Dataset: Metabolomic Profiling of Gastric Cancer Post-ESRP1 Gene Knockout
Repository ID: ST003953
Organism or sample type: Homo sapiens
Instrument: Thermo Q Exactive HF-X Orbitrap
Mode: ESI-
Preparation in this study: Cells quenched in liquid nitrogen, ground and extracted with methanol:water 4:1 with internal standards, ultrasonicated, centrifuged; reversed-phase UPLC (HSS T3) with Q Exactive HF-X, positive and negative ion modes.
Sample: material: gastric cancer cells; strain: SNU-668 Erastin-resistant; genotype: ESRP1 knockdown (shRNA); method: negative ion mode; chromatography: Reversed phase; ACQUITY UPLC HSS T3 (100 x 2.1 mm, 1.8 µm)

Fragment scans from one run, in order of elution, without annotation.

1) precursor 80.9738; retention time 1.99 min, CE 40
STRONG | 55.0185,69.0118

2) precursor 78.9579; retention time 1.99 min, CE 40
STRONG | 78.9580
WEAK | 78.9177,78.9791

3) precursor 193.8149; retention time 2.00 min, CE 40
STRONG | 160.8414
WEAK | 78.9580,96.9689,146.9708,148.9657,158.8459,193.8151

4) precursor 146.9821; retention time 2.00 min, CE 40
STRONG | 89.0237,104.9589,120.9531
MEDIUM | 59.0227,80.0644,92.9585,144.9545

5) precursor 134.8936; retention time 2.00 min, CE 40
STRONG | 92.0243,134.8934
WEAK | 65.0131,93.0282,96.9684,99.9246

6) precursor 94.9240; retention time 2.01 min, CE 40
STRONG | 78.9580
WEAK | 79.9560,94.9241

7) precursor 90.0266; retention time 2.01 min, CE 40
STRONG | 90.0270
WEAK | 51.8302,84.0431

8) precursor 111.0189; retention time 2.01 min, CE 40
STRONG | 111.0187
WEAK | 53.8957,82.0762,83.9951

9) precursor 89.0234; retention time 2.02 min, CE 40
STRONG | 89.0233
WEAK | 71.0128,87.0076

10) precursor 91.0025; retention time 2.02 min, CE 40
STRONG | 80.1336

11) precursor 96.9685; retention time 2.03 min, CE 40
STRONG | 78.9580
WEAK | 79.9560,96.9694

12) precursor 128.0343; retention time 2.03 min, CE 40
STRONG | 128.0344
MEDIUM | 88.0384
WEAK | 62.9164,77.1081

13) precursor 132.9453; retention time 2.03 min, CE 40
STRONG | 92.0243
MEDIUM | 96.9688
WEAK | 107.0357,125.0001

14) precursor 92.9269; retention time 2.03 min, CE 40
STRONG | 92.9269
WEAK | 51.3125,52.1047,73.5965,77.5106

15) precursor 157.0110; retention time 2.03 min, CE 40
STRONG | 89.0234,125.8722,130.9828
MEDIUM | 78.9577,96.9695,102.9872,114.9872,122.8924,128.8992,129.0030

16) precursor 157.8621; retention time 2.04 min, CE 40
STRONG | 130.9826,157.8622
MEDIUM | 86.9931,102.9878,114.9877,122.8930,125.8725,127.8699
WEAK | 70.9976,131.9838

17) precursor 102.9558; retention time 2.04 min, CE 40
STRONG | 57.0335,66.9997,89.0905

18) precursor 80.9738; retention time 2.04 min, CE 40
STRONG | 80.9155
MEDIUM | 80.9625

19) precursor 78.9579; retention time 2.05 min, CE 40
STRONG | 78.9580
WEAK | 78.9183

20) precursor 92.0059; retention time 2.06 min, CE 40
STRONG | 66.1369

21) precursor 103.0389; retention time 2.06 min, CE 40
STRONG | 67.3759,74.0241,74.1789,103.0394

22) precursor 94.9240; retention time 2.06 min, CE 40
STRONG | 78.9580
WEAK | 79.9562,94.9240

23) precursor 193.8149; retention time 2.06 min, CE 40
STRONG | 160.8413
WEAK | 78.9580,96.9685,146.9696,148.9669,158.8460,193.8151

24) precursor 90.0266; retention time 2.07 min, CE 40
STRONG | 90.0267

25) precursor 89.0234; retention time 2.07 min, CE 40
STRONG | 89.0233
WEAK | 71.0126,87.0075

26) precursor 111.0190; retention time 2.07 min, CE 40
STRONG | 111.0194
WEAK | 59.2777,82.2351

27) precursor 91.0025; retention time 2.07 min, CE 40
STRONG | 54.1806

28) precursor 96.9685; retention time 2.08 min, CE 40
STRONG | 78.9579
WEAK | 79.9563,96.9693

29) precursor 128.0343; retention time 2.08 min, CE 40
STRONG | 128.0339
WEAK | 65.7861

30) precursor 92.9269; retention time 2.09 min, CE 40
STRONG | 92.9271

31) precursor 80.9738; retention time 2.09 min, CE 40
STRONG | 80.9157
MEDIUM | 80.9628

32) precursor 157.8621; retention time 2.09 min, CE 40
STRONG | 125.8720,130.9825,157.8625
MEDIUM | 86.9926,102.9878,114.9874,122.8932,127.8685
WEAK | 70.9977,131.0039

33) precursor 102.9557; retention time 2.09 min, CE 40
STRONG | 57.0338,69.6656

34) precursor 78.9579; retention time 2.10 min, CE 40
STRONG | 78.9579
WEAK | 62.9627

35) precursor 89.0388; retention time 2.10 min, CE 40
STRONG | 71.0129,87.0074

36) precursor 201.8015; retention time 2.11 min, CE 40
STRONG | 164.8354,201.8015
MEDIUM | 129.0039,156.9980,166.8327
WEAK | 89.0236,123.8760,156.9115,164.8670,166.8634

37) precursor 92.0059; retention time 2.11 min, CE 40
STRONG | 63.0223

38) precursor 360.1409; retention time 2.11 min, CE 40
STRONG | 78.9580,360.1437
MEDIUM | 132.0293,165.1034,166.0877,209.0924,210.0871,210.9978,227.1026,342.1308

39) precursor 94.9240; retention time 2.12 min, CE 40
STRONG | 78.9580
WEAK | 79.9564,94.9239

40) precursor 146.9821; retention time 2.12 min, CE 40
STRONG | 89.0231,104.9588,120.9538
MEDIUM | 92.9590,96.0184,144.9534
WEAK | 94.9552

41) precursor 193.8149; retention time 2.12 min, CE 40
STRONG | 160.8413
WEAK | 96.9684,146.9710,148.9671,158.8459,193.8150

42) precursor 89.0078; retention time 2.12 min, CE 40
STRONG | 71.0128,87.0076

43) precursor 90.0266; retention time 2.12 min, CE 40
STRONG | 90.0269

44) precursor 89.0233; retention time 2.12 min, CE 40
STRONG | 89.0233
WEAK | 71.0127,87.0080

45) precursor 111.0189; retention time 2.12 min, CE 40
STRONG | 111.0190
WEAK | 78.9576,85.3318

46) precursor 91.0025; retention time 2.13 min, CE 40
STRONG | 55.1472,60.6318,65.6172

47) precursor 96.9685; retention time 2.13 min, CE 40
STRONG | 78.9579
WEAK | 79.9560,96.9693

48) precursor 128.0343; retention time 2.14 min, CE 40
STRONG | 128.0345
WEAK | 52.2079

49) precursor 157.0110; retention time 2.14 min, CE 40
STRONG | 89.0233,125.8723,129.0032,130.9826
MEDIUM | 78.9575,86.9925,96.9685,102.9878,114.9879
WEAK | 70.9978

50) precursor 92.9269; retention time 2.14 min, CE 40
STRONG | 92.9269
WEAK | 66.8351

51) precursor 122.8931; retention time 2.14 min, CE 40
STRONG | 122.8931
WEAK | 94.0291

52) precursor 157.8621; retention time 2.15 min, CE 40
STRONG | 130.9827,157.8625
MEDIUM | 86.9929,102.9876,125.8724,127.8685
WEAK | 70.9978,114.9880,122.8936,131.0044

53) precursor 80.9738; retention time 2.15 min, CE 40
STRONG | 74.2909

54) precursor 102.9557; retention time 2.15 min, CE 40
STRONG | 50.7396,57.0335

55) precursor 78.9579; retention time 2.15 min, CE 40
STRONG | 78.9579
WEAK | 78.9182

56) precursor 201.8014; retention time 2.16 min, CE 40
STRONG | 164.8353,201.8017
MEDIUM | 129.0037,156.9981,166.8326
WEAK | 89.0230,123.8757,164.8667,165.8385

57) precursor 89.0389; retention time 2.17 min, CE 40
STRONG | 71.0128,87.0078

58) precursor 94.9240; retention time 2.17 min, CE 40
STRONG | 78.9580
WEAK | 79.9564,94.9238

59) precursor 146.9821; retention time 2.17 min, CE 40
STRONG | 89.0231,120.9530,144.9539
MEDIUM | 80.0264,92.9580,104.9590
WEAK | 80.0878

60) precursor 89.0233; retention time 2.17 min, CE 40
STRONG | 89.0233
WEAK | 71.0129,87.0081

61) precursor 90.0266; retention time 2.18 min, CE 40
STRONG | 90.0268
WEAK | 67.3631

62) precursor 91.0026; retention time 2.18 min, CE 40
STRONG | 72.3514,76.5455

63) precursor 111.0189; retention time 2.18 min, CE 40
STRONG | 111.0189
WEAK | 78.8177,91.1166

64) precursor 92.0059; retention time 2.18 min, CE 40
STRONG | 54.0276,57.9682,59.0621,62.8879,74.9923,84.9126

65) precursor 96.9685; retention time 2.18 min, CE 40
STRONG | 78.9579
WEAK | 79.9561

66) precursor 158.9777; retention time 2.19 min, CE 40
STRONG | 130.9827
MEDIUM | 102.9877,127.8694
WEAK | 70.9978,86.9929,103.9886,114.9883,116.9271,131.9838,132.9806

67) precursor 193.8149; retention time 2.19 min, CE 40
STRONG | 160.8412
WEAK | 146.9704,148.9666,158.8458,160.8180,160.8915,193.8151

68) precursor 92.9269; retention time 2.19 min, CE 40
STRONG | 92.9270
MEDIUM | 61.4753

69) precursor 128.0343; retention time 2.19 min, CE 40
STRONG | 128.0348
WEAK | 88.0398,94.8101

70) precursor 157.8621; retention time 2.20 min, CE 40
STRONG | 130.9825
MEDIUM | 86.9924,102.9877,114.9872,125.8722,127.8694,157.8622
WEAK | 70.9977,122.8927,131.9844

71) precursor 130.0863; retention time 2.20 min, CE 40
STRONG | 130.0866
WEAK | 88.0393,102.9878

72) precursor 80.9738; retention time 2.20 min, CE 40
STRONG | 55.1271,62.2275,62.7086,63.6850,65.2787,65.5625,68.8450,69.6870,76.3085,76.6910

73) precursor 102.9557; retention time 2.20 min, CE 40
STRONG | 54.9584,57.0335

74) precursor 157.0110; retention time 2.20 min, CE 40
STRONG | 130.9825
MEDIUM | 86.9925,89.0233,102.9875,114.9876,125.8725,129.0034
WEAK | 70.9976,78.9577,122.8932

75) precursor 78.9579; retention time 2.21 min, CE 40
STRONG | 78.9580
WEAK | 53.0634,72.0116

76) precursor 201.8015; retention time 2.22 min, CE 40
STRONG | 164.8354,201.8017
MEDIUM | 129.0035,156.9979,166.8328
WEAK | 89.0235,114.9857,123.8774,130.0038,164.8640

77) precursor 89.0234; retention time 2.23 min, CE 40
STRONG | 89.0233
WEAK | 71.0126,87.0075

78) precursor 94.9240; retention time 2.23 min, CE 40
STRONG | 78.9580
WEAK | 79.9564,94.9244

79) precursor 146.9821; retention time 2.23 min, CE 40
STRONG | 89.0233,120.9536
MEDIUM | 92.9591,104.9591,144.9537
WEAK | 80.0542

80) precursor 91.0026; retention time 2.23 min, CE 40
STRONG | 60.1107,84.0752

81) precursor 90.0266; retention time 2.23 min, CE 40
STRONG | 90.0267
WEAK | 77.8719,80.1368

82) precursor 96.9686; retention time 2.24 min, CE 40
STRONG | 78.9580
WEAK | 79.9560

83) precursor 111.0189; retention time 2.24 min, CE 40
STRONG | 111.0186
WEAK | 53.5261,72.4801,80.1419,101.5268

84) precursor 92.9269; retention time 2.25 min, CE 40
STRONG | 92.9272
MEDIUM | 66.8137,70.0163

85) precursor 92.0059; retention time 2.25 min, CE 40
STRONG | 80.0395

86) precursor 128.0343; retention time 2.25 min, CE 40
STRONG | 128.0341
MEDIUM | 127.8698

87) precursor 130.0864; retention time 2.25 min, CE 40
STRONG | 130.0862
WEAK | 87.0437,88.0385,102.9877

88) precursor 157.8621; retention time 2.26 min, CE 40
STRONG | 130.9826
MEDIUM | 86.9927,102.9877,114.9873,125.8720,157.8624
WEAK | 70.9977,122.8934,127.8701,131.9835

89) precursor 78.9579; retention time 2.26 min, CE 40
STRONG | 78.9580
WEAK | 78.9180

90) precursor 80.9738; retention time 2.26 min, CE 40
STRONG | 51.2219,69.8706

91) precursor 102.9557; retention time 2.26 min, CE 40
STRONG | 57.0336,61.8959

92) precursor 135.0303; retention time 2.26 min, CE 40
STRONG | 92.0243,135.0302
WEAK | 65.0137

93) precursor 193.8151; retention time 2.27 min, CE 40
STRONG | 160.8413
WEAK | 146.9707,148.9660,158.8458,160.8904,193.8150

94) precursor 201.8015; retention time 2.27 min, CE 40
STRONG | 164.8353,201.8015
MEDIUM | 129.0035,156.9987,166.8326
WEAK | 89.0228,123.8776,139.8192,164.8665

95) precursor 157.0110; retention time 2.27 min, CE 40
STRONG | 130.9826
MEDIUM | 86.9928,89.0234,102.9878,114.9880,125.8723,129.0034
WEAK | 70.9979,122.8923,128.8991

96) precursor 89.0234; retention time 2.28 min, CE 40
STRONG | 89.0233
WEAK | 71.0129,87.0076

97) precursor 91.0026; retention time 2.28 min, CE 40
STRONG | 90.9320,91.0285

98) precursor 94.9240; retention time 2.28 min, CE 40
STRONG | 78.9580
WEAK | 79.9560,94.9237

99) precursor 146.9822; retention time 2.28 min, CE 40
STRONG | 89.0229,120.9537
MEDIUM | 92.9588,104.9588,144.9545

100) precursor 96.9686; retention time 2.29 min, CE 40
STRONG | 78.9580
WEAK | 79.9566

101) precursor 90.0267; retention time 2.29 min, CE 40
STRONG | 90.0268
WEAK | 60.1856,71.3341

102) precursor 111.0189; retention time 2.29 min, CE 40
STRONG | 111.0191
MEDIUM | 80.0524,83.1164

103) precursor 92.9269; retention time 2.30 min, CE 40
STRONG | 92.9269
MEDIUM | 72.7162

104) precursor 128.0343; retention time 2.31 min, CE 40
STRONG | 128.0345
WEAK | 112.3593,120.9387

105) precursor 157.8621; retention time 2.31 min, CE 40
STRONG | 130.9825
MEDIUM | 86.9926,102.9876,125.8724,157.8626
WEAK | 70.9979,114.9879,122.8932,127.8692,131.9841

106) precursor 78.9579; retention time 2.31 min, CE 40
STRONG | 78.9580
WEAK | 78.9179

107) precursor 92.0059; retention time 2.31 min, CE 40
STRONG | 58.2542

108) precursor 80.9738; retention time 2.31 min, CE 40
STRONG | 54.0891,68.5419

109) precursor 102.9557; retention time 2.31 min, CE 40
STRONG | 57.0337

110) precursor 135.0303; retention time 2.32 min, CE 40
STRONG | 92.0242,135.0302

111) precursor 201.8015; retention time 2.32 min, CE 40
STRONG | 164.8353,201.8018
MEDIUM | 129.0033,156.9983,166.8324
WEAK | 89.0236,114.9893,123.8766,135.0299,156.9099

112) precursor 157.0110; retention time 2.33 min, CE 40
STRONG | 130.9826
MEDIUM | 86.9929,89.0232,102.9878,114.9873,125.8721,129.0030
WEAK | 70.9977,122.8935,128.8998

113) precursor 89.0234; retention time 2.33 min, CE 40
STRONG | 89.0233
WEAK | 71.0126,87.0076

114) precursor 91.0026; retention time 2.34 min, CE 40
STRONG | 90.9326,91.0275

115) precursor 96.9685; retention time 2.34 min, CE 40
STRONG | 78.9580
WEAK | 79.9564

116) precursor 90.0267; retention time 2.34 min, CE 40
STRONG | 90.0266
WEAK | 52.6958,65.6408

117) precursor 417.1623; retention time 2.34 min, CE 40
STRONG | 166.0860,170.0555,209.0925,399.1582,417.1663
MEDIUM | 73.0391,132.0291,165.1045,283.1395,284.1228

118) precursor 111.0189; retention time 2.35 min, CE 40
STRONG | 111.0192
MEDIUM | 60.5949,60.7528
WEAK | 58.2440
